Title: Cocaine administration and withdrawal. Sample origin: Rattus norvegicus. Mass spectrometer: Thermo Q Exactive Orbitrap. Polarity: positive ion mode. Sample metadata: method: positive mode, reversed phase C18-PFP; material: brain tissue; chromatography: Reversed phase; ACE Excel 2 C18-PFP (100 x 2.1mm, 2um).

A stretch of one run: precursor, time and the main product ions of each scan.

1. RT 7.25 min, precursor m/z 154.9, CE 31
[81.2, 4]  [93.1, 16]  [95.2, 12]  [99.1, 4]  [108.2, 6]  [109.2, 36]  [110.2, 12]  [111.2, 5]  [113.1, 6]  [126.0, 9]  [127.2, 12]  [136.0, 99]  [137.1, 100]  [138.1, 5]

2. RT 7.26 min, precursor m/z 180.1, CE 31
[105.1, 6]  [123.2, 4]  [132.1, 8]  [133.1, 69]  [134.1, 72]  [135.1, 17]  [137.1, 4]  [145.0, 4]  [147.0, 6]  [151.0, 44]  [152.1, 19]  [161.1, 21]  [162.0, 73]  [163.1, 100]

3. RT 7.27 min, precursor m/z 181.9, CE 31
[133.1, 45]  [134.2, 100]  [135.1, 41]  [136.1, 4]  [153.1, 3]  [154.1, 3]  [162.3, 3]  [163.3, 20]  [164.0, 74]  [165.0, 2]

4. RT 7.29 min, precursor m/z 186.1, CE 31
[77.1, 7]  [95.1, 10]  [104.2, 8]  [110.2, 27]  [120.1, 11]  [123.2, 13]  [139.1, 11]  [143.1, 14]  [151.2, 6]  [157.1, 11]  [167.1, 49]  [168.3, 24]  [169.1, 38]  [170.0, 100]

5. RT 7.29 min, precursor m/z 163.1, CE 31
[89.1, 27]  [101.0, 10]  [105.1, 4]  [107.1, 100]  [117.1, 19]  [119.1, 20]  [132.0, 8]  [134.0, 5]  [135.1, 9]  [136.0, 10]  [144.1, 6]  [145.0, 30]  [146.0, 100]  [147.1, 5]

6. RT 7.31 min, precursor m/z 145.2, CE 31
[85.1, 36]  [86.2, 3]  [98.3, 4]  [99.1, 25]  [102.0, 16]  [103.1, 4]  [117.1, 3]  [126.1, 5]  [127.1, 100]

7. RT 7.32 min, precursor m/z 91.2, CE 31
[63.3, 2]  [73.2, 100]

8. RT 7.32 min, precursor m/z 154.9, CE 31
[93.1, 20]  [95.1, 13]  [97.2, 6]  [99.1, 6]  [108.1, 6]  [109.1, 43]  [110.1, 14]  [111.2, 8]  [113.1, 10]  [126.1, 10]  [127.1, 12]  [136.0, 95]  [137.0, 100]  [138.1, 6]

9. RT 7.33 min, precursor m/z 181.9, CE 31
[133.1, 47]  [134.2, 100]  [135.1, 41]  [136.1, 5]  [153.2, 3]  [154.1, 3]  [162.1, 3]  [163.2, 16]  [163.9, 64]  [165.1, 2]

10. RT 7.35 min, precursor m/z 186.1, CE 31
[77.1, 5]  [95.1, 8]  [104.1, 8]  [110.1, 26]  [120.1, 12]  [123.2, 10]  [139.1, 13]  [143.1, 13]  [151.1, 6]  [157.2, 12]  [167.1, 52]  [168.1, 17]  [169.0, 48]  [170.1, 100]

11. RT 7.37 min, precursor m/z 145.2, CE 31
[85.1, 41]  [86.2, 3]  [98.1, 3]  [99.1, 25]  [102.0, 11]  [103.1, 4]  [117.1, 2]  [126.0, 4]  [127.1, 100]

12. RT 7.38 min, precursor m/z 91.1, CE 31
[73.1, 100]
